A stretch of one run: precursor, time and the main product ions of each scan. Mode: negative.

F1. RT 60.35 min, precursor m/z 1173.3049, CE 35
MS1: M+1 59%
1044.5323,41 1131.1396,999

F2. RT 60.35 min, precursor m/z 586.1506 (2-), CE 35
564.1169,999

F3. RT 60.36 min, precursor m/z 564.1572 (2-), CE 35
269.0650,999 270.1765,182 291.1218,102 367.1918,73 431.1808,166 432.3054,55 443.1379,41 469.1296,88 491.2811,156 533.2824,88 542.1817,63 761.2085,47 965.2097,52 983.0895,42

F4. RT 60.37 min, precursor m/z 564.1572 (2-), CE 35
211.1190,96 269.0595,730 270.0580,799 291.1238,556 292.1191,106 338.3137,86 367.1159,505 432.2297,232 469.1575,557 491.3022,999 492.3159,450 513.2684,241 533.4108,589 542.2990,88 659.0187,135 717.2463,214 761.0952,347 762.2530,105 873.0911,111 965.1445,230 983.0998,255 984.2432,318

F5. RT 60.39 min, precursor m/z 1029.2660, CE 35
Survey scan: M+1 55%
985.2817,172 986.1206,999

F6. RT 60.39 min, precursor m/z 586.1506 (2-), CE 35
541.3845,54 564.1804,999

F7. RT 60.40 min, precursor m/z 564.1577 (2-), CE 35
269.1033,999 270.1044,158 291.1327,93 367.0637,50 431.0811,176 432.1678,70 469.2469,75 491.2070,99 492.3043,47 533.2307,99 761.1183,42 983.1913,50

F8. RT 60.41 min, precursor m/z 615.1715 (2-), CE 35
291.1735,151 325.0954,202 428.2374,205 469.1275,956 470.1769,999 471.2780,195 472.1936,431 491.6766,128 514.1245,207 542.5397,667 543.3984,148 554.2729,220 564.7383,398 572.3627,201 584.8057,351 598.2065,139 717.3109,171 718.2309,288 761.0753,181 762.0215,621 763.0701,161 1068.0250,207

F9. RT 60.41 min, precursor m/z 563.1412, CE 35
269.0784,999 431.1255,147

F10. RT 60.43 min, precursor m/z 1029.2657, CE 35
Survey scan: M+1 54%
985.5647,608 986.1959,999

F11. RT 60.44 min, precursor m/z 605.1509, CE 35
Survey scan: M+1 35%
269.1243,999 311.1704,49 443.1454,46 473.1425,339 545.2215,311 563.1165,676

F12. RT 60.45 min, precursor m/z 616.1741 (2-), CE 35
325.1479,168 427.1871,179 428.1912,226 469.1039,919 470.1478,999 471.1818,285 472.1524,652 514.3058,184 526.3754,145 542.5024,645 543.5466,405 554.2823,234 564.6400,236 572.2604,257 584.7186,364 585.5612,227 598.0779,154 717.3185,202 718.1235,289 761.2421,229 762.1370,532 763.1960,149

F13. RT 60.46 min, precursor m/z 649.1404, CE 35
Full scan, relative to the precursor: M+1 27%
211.1133,51 517.1349,44 529.3302,58 606.2172,999 619.7418,41 627.3859,41 631.3310,100 632.3079,123

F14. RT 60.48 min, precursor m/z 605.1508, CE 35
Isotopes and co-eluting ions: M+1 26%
269.1966,999 443.1186,75 473.0856,355 545.1694,366 563.1938,773

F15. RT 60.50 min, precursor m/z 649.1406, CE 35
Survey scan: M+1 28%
606.1907,999 618.3021,77 628.8351,40 631.6863,69 641.2012,83

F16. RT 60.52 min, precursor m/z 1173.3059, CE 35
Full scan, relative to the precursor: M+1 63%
469.0607,45 1129.1194,999

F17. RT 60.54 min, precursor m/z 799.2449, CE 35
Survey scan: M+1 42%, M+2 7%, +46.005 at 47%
545.3522,73 563.2708,651 587.2162,824 605.2755,195 631.0616,999 755.3312,135

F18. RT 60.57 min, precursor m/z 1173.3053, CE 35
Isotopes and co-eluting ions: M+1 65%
1129.1179,999

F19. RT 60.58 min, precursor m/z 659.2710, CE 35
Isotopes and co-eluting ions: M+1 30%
355.1544,72 504.3024,77 523.2951,45 524.2397,96 536.2053,999 627.3011,663 641.4078,43

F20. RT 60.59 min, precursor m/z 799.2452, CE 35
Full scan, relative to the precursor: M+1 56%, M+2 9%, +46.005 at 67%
563.1519,557 587.2093,831 605.2265,189 631.0696,999 755.2598,221

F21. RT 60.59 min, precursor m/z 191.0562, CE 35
84.9789,643 86.8658,190 92.9884,435 108.9301,232 111.0732,332 127.0018,999 146.9842,47 155.0003,108 170.9316,304 172.9652,933

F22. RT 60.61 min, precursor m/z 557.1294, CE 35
513.0767,999 535.1154,53

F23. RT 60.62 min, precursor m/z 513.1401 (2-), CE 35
163.0329,453 187.0783,41 211.1638,117 291.1201,257 325.2534,42 349.1182,999 367.1320,263 469.3060,392 491.2451,156 771.2947,72 880.9470,56

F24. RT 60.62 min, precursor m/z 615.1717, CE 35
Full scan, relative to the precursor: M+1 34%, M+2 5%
307.1373,137 325.2042,117 349.1803,62 389.3428,54 425.1956,79 427.2617,428 451.2043,195 469.2017,999 471.1122,925 509.2424,89 513.2626,182 525.2184,85 542.3089,83 553.2846,399 571.2913,174 579.2468,42 596.8062,82 597.5043,85

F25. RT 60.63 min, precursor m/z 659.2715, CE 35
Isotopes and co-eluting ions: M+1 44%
355.2050,108 504.2720,80 523.0403,64 524.3203,129 536.1759,999 627.2817,508 641.2360,63

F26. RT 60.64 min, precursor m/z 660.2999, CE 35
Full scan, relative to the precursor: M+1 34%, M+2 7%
210.1466,56 254.1026,233 272.1033,999 306.1176,65 355.2726,80 387.2471,505 505.2305,66 524.2364,97 525.1904,62 536.2178,317 537.2792,599 627.2371,221 628.3756,425 642.2956,44

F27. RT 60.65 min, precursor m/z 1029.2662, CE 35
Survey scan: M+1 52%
985.0818,999

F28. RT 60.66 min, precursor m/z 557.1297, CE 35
513.1138,999 535.0638,72

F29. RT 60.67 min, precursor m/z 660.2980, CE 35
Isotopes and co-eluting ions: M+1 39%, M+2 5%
210.1232,63 254.0921,177 272.0923,999 306.1505,44 355.2123,55 387.3420,385 505.3153,44 524.2980,49 525.3229,49 536.1910,309 537.2464,481 627.2576,175 628.3152,295 641.3919,56

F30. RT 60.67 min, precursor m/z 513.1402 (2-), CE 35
163.0312,425 187.0424,43 211.1411,85 291.0601,360 349.2206,999 367.1631,223 469.2440,312 491.1851,181 771.1608,72 881.1363,74

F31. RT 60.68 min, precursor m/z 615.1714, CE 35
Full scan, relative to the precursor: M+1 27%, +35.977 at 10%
307.1611,95 312.8007,47 325.1118,93 349.1279,55 389.2549,51 425.3887,76 427.1261,391 451.1426,138 469.2229,999 471.1206,857 509.1867,108 513.1188,227 543.2216,44 553.2493,416 571.1868,224 579.1796,51 597.2327,191

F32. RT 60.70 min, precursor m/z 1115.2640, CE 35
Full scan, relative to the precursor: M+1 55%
1027.0890,999 1070.8940,275

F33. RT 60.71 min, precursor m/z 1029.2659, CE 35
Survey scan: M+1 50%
985.1123,999

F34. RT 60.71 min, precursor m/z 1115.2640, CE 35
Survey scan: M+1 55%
1028.0820,999 1029.9760,40 1071.4346,75 1072.0919,220

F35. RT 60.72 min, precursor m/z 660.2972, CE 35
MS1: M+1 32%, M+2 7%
253.9263,180 255.1324,83 272.0469,999 273.2536,344 298.0249,83 306.2314,54 387.3174,131 388.3453,376 431.4554,41 432.4183,56 537.1683,255 538.2065,310 563.0596,138 601.3404,73 612.5623,42 615.4818,80 616.9376,213 628.2631,96 629.2275,290 642.9297,222

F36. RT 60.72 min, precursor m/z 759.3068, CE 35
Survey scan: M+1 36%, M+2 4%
715.2767,999

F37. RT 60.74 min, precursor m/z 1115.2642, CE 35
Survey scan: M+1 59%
1027.0955,999 1028.8761,45 1071.0665,253

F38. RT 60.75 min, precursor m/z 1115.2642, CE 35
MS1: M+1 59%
1026.8333,45 1028.1713,999 1029.9229,55 1071.4351,138 1072.1024,275

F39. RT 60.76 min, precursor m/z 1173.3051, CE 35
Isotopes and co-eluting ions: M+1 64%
718.3894,101 762.2111,47 966.2460,41 1088.1193,43 1130.1339,999

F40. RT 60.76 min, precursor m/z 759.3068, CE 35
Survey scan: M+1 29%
715.3592,999

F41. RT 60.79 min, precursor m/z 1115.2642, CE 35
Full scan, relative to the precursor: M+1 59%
748.5519,44 1029.0814,999 1072.2036,71 1072.9543,174

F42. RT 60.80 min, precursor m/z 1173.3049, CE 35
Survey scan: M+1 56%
469.1208,82 717.1526,64 718.2273,45 761.2205,69 762.1991,143 1129.5302,125 1130.2445,999 1156.2820,48

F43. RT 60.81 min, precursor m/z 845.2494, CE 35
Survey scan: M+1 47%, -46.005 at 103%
506.3613,483 545.2750,643 605.1553,218 617.3988,981 618.3868,190 619.3258,194 621.4332,228 636.8463,828 649.3469,217 668.1773,371 669.3583,863 676.9893,332 701.5118,236 740.7018,296 759.4072,223 772.2086,237 801.3727,763 803.1241,502 813.2092,198 814.1495,792 824.1148,412 827.3743,999

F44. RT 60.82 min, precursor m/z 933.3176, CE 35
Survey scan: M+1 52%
265.2682,75 295.1391,106 355.1430,202 383.3047,59 397.2034,236 400.1826,58 415.1760,399 417.2770,106 426.9855,94 433.2557,64 497.2690,43 499.1198,85 515.2781,41 565.3629,40 739.2374,129 757.2571,999 799.2430,229 889.0938,104

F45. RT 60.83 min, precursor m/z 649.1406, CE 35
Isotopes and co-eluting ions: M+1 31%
605.1789,999 630.1802,74

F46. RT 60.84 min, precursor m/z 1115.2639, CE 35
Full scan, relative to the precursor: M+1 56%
1029.0759,999 1072.6931,212 1073.4652,45 1099.1832,59

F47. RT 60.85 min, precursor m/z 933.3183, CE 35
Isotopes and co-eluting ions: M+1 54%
295.1643,171 355.2794,184 383.1857,74 389.3408,51 397.2424,293 400.2805,62 415.1257,268 417.2999,112 427.0164,57 485.2330,52 497.2774,47 499.2643,62 515.3583,64 739.2725,108 757.3314,999 799.1207,198 889.2372,169

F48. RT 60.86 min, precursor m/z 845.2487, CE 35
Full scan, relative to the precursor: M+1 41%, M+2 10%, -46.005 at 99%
299.1361,161 475.5139,167 563.5107,133 584.3280,164 589.4191,169 614.9924,153 659.4309,336 669.4640,569 677.1230,193 683.2687,203 749.0466,130 756.0881,175 769.7307,364 772.3126,203 777.6318,274 780.7147,331 781.6365,341 783.5126,123 801.1161,999 807.4534,225 823.4037,368 827.2773,295

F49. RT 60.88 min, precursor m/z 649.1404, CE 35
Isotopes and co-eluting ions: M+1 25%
605.2238,999 631.3948,63

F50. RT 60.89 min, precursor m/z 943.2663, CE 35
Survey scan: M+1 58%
291.1364,135 292.1474,62 325.1401,354 326.0549,82 376.2354,69 453.2598,60 471.3042,60 546.3730,69 574.0159,59 617.1484,75 618.1245,128 779.0980,161 780.2343,999 797.9684,64 821.5784,60 862.5010,53 900.3787,56 926.0768,104

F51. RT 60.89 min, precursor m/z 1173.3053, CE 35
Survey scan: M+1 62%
469.2802,129 523.8716,44 659.8401,107 717.3419,40 718.4797,134 719.2621,136 763.2504,64 987.1024,42 1113.0801,54 1129.0773,49 1131.0502,999

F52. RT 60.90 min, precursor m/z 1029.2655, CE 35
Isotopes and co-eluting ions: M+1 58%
563.2740,46 822.4487,42 823.1278,66 933.1384,40 945.1359,54 985.1272,60 986.5613,138 987.1688,999

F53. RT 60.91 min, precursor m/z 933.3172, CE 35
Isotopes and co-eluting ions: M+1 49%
284.1949,84 295.1142,117 296.2508,99 355.0303,181 355.9945,77 397.2572,206 398.2219,149 415.2374,171 416.2022,181 417.3070,158 418.1992,49 427.3136,50 486.2164,50 499.2421,50 500.1175,58 740.2800,108 757.2232,377 758.3176,999 800.2924,127 866.3998,77 874.3946,64 890.2670,95

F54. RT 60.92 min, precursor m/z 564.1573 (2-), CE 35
269.0552,999 270.1214,124 291.1515,118 367.0844,112 431.1694,192 432.2601,47 443.0506,53 469.0718,89 491.3566,209 492.2641,53 533.2094,91 717.2275,74 761.0901,81 965.2165,43 983.1867,66

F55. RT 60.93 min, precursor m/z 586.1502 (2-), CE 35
564.1452,999

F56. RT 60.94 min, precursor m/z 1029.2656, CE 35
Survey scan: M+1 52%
985.3108,87 986.6716,303 987.2754,999

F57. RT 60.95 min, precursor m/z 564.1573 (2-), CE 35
269.0860,579 270.1153,745 291.1179,580 325.1836,83 367.1792,565 368.2122,84 432.2305,143 444.1710,83 460.4055,89 469.1555,442 470.1277,113 491.3768,999 492.3573,419 532.0900,84 533.3906,641 542.4443,68 659.1509,79 717.2280,269 718.3449,121 761.0732,414 965.0729,162 983.1418,291

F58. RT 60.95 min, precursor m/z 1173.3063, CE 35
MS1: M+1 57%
469.0658,64 762.9813,300 923.4415,109 987.0618,165 1069.1687,41 1130.3859,201 1131.1136,999 1139.4869,48 1157.2494,49

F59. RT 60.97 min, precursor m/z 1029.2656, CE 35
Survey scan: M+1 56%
822.1311,62 985.4052,170 986.2310,999

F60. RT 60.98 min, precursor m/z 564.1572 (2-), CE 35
269.0267,999 270.1578,190 291.0708,128 311.0317,41 367.2006,90 431.1470,235 432.1170,41 469.1874,116 491.3476,260 533.3716,156 717.1305,82 761.1041,132 983.0733,67

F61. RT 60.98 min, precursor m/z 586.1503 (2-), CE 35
564.1419,999

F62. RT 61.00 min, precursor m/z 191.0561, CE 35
58.9979,68 70.9898,52 84.9314,855 86.9679,232 92.9403,590 99.0739,61 109.0531,241 111.0461,362 126.9638,999 153.0684,104 154.9925,95 171.0300,215 173.0750,912

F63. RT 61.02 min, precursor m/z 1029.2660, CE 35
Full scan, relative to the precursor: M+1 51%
822.2638,41 985.4529,146 986.2285,999

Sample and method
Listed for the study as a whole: Petroselinum crispum, blank sample
Mass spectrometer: LTQ-FT (Thermo Fisher Scientific)
This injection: cultivar: Paramount; tissue: shoot; treatment: greenhouse grown
Data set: LC-MS analysis of parsley
